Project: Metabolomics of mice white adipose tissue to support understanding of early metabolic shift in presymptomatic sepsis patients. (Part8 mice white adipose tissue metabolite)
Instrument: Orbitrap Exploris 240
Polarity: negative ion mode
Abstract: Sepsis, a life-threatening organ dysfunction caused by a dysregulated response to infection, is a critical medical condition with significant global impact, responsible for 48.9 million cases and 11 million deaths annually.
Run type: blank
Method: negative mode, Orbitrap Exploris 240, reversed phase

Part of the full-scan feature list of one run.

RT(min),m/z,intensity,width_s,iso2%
12.59,541.824,3.9e4,31,-
12.59,236.920,2.9e4,33,-
12.59,214.880,2.7e4,9,-
12.59,432.182,2.7e4,7,-
12.60,754.740,5.8e4,23,-
12.60,333.865,3.5e4,9,-
12.60,159.947,2.9e4,5,-
12.60,398.887,2.8e4,6,-
12.61,165.894,4.8e4,24,-
12.61,218.868,3.4e4,13,-
12.61,157.863,3.4e4,30,-
12.62,89.941,3.9e4,26,-
12.62,494.816,3.8e4,8,-
12.62,224.909,3.7e4,5,-
12.62,561.865,3.4e4,18,-
12.62,404.955,3.4e4,18,-
12.62,522.777,3.3e4,16,-
12.62,177.962,3.1e4,5,-
12.63,414.851,4.1e4,35,-
12.63,178.961,3.8e4,7,-
12.63,184.890,3.4e4,16,-
12.64,142.929,4.3e4,18,-
12.64,128.871,3.3e4,11,-
12.64,225.905,3.0e4,9,-
12.64,294.841,2.7e4,5,-
12.66,302.874,4.6e4,24,-
12.66,384.874,4.6e4,63,-
12.66,244.884,3.6e4,15,-
12.66,248.922,3.4e4,16,-
12.66,538.827,3.4e4,4,-
12.66,556.720,3.2e4,7,-
12.67,102.934,9.8e4,14,-
12.67,305.860,4.5e4,148,-
12.67,266.896,4.2e4,27,-
12.67,347.841,3.4e4,8,-
12.67,290.890,3.2e4,9,-
12.67,178.949,2.8e4,13,-
12.67,199.894,2.7e4,5,-
12.67,204.897,2.7e4,7,-
12.68,350.858,4.4e4,31,-
12.68,259.872,3.7e4,5,-
12.68,127.867,2.8e4,7,-
12.68,178.904,2.6e4,3,-
12.69,518.831,4.2e4,66,-
12.69,164.836,3.4e4,37,-
12.69,324.908,3.1e4,9,-
12.69,756.742,3.0e4,5,-
12.70,380.922,4.4e4,22,-
12.70,690.750,4.2e4,18,-
12.70,181.977,3.4e4,11,-
12.70,209.928,2.7e4,12,-
12.71,154.974,4.7e4,38,-
12.71,146.884,3.7e4,32,-
12.71,306.908,3.2e4,12,-
12.72,550.800,3.7e4,24,-
12.72,321.889,3.1e4,6,-
12.72,344.864,3.0e4,5,-
12.73,624.754,5.2e4,12,-
12.73,407.879,4.3e4,15,-
12.73,418.846,3.8e4,13,-
12.73,203.074,3.7e4,9,-
12.73,250.884,3.5e4,11,-
12.73,225.799,2.7e4,9,-
12.74,308.864,4.0e4,12,-
12.74,340.203,3.1e4,24,-
12.74,355.850,3.0e4,9,-
12.74,131.935,2.7e4,7,-
12.77,426.103,3.7e4,39,-
12.77,367.877,3.6e4,6,-
12.77,507.876,3.3e4,3,-
12.77,660.710,2.7e4,7,-
12.78,102.934,7.3e4,7,-
12.78,141.936,4.1e4,31,-
12.78,327.906,3.9e4,32,-
12.78,437.814,3.7e4,46,-
12.78,598.855,3.4e4,19,-
12.78,246.908,3.3e4,4,-
12.78,189.940,3.1e4,18,-
12.78,342.825,3.0e4,7,-
12.78,417.849,2.9e4,11,-
12.79,212.921,5.8e4,14,-
12.80,538.801,4.9e4,80,-
12.80,204.974,4.5e4,18,-
12.80,209.919,4.2e4,4,-
12.80,173.876,3.8e4,17,-
12.80,816.709,2.8e4,5,-
12.80,748.724,2.6e4,7,-
12.80,482.811,2.6e4,5,-
12.81,288.936,4.3e4,89,-
12.81,343.894,3.3e4,8,-
12.81,454.134,3.2e4,7,-
12.82,673.742,5.3e4,123,-
12.82,238.858,3.9e4,10,-
12.82,166.994,3.7e4,28,-
12.82,237.959,3.0e4,7,-
12.82,142.929,2.9e4,10,-
12.82,137.896,2.8e4,5,-
12.82,306.859,2.8e4,3,-
12.83,101.981,4.3e4,6,-
12.83,294.880,3.6e4,60,-
12.83,579.811,3.3e4,12,-
12.83,557.813,3.2e4,5,-
12.83,262.858,3.1e4,10,-
12.83,217.859,2.9e4,3,-
12.83,230.905,2.9e4,15,-
12.83,488.808,2.6e4,9,-
12.84,393.894,4.4e4,39,-
12.84,138.899,4.0e4,14,-
12.84,309.174,3.5e4,7,-
12.84,191.946,2.8e4,16,-
12.85,237.873,4.4e4,78,-
12.85,193.997,3.6e4,20,-
12.85,203.074,3.6e4,7,-
12.85,235.827,3.3e4,6,-
12.86,224.909,3.8e4,12,-
12.86,293.178,3.4e4,9,-
12.86,344.864,2.8e4,7,-
12.87,289.895,5.3e4,101,-
12.87,157.863,3.3e4,11,-
12.87,556.720,3.2e4,20,-
12.87,557.871,2.8e4,9,-
12.87,320.834,2.7e4,11,-
12.87,318.891,2.6e4,7,-
12.88,186.934,3.8e4,28,-
12.88,602.765,3.4e4,31,-
12.88,403.849,3.0e4,5,-
12.88,231.939,2.7e4,10,-
12.90,790.696,4.2e4,12,-
12.90,519.778,4.0e4,9,-
12.90,147.942,3.5e4,22,-
12.91,271.874,4.6e4,52,-
12.91,394.818,4.6e4,6,-
12.91,426.829,4.5e4,140,-
12.91,290.890,3.9e4,22,-
12.91,318.798,3.7e4,19,-
12.91,466.796,2.9e4,9,-
12.91,525.771,2.7e4,7,-
12.92,349.867,6.3e4,13,-
12.92,162.934,4.5e4,83,-
12.92,187.889,4.2e4,30,-
12.92,155.897,4.1e4,28,-
12.92,250.884,4.0e4,38,-
12.92,218.868,3.6e4,11,-
12.92,450.842,2.9e4,4,-
12.93,669.750,4.6e4,40,-
12.93,325.907,4.3e4,43,-
12.94,225.799,5.1e4,9,-
12.94,260.902,4.6e4,25,-
12.94,328.891,4.2e4,18,-
12.94,259.872,3.9e4,12,-
12.94,165.894,3.8e4,3,-
12.94,171.947,3.4e4,15,-
12.94,369.878,3.1e4,5,-
12.94,220.945,3.0e4,4,-
12.94,267.934,2.9e4,9,-
12.94,674.775,2.7e4,9,-
12.95,284.878,4.4e4,51,-
12.95,488.778,3.6e4,15,-
12.95,860.679,3.4e4,16,-
12.95,134.988,3.0e4,5,-
12.95,579.814,2.8e4,4,-
12.95,184.890,2.8e4,11,-
12.95,455.787,2.8e4,5,-
12.96,218.952,5.0e4,113,-
12.96,118.993,4.7e4,24,-
12.96,294.954,3.9e4,21,-
12.96,617.768,3.9e4,7,-
12.96,659.751,3.4e4,3,-
12.96,679.704,3.2e4,6,-
12.96,657.717,3.0e4,6,-
12.96,127.867,2.9e4,18,-
12.96,191.937,2.6e4,8,-
12.96,667.703,2.6e4,8,-
12.97,576.862,4.0e4,24,-
12.97,262.858,3.5e4,12,-
12.98,102.934,9.6e4,11,-
12.98,756.741,3.5e4,5,-
12.98,306.925,3.5e4,11,-
12.98,522.777,3.1e4,5,-
12.98,482.811,3.1e4,4,-
12.99,327.831,4.6e4,58,-
12.99,591.762,4.0e4,21,-
12.99,597.789,3.8e4,9,-
12.99,651.732,3.1e4,7,-
13.01,219.951,1.1e5,14,-
13.01,466.161,4.3e4,6,-
13.01,606.788,3.3e4,5,-
13.01,217.859,2.8e4,11,-
13.01,187.873,2.8e4,3,-
13.02,454.135,1.1e5,7,-
13.02,456.131,8.3e4,5,-
13.02,235.827,5.6e4,7,-
13.02,487.170,4.5e4,4,-
13.02,483.792,3.2e4,6,-
13.02,174.952,2.9e4,8,-
13.02,342.825,2.8e4,5,-
13.04,517.779,4.2e4,6,-
13.04,407.879,3.7e4,18,-
13.04,450.843,3.6e4,17,-
13.04,561.865,3.4e4,28,-
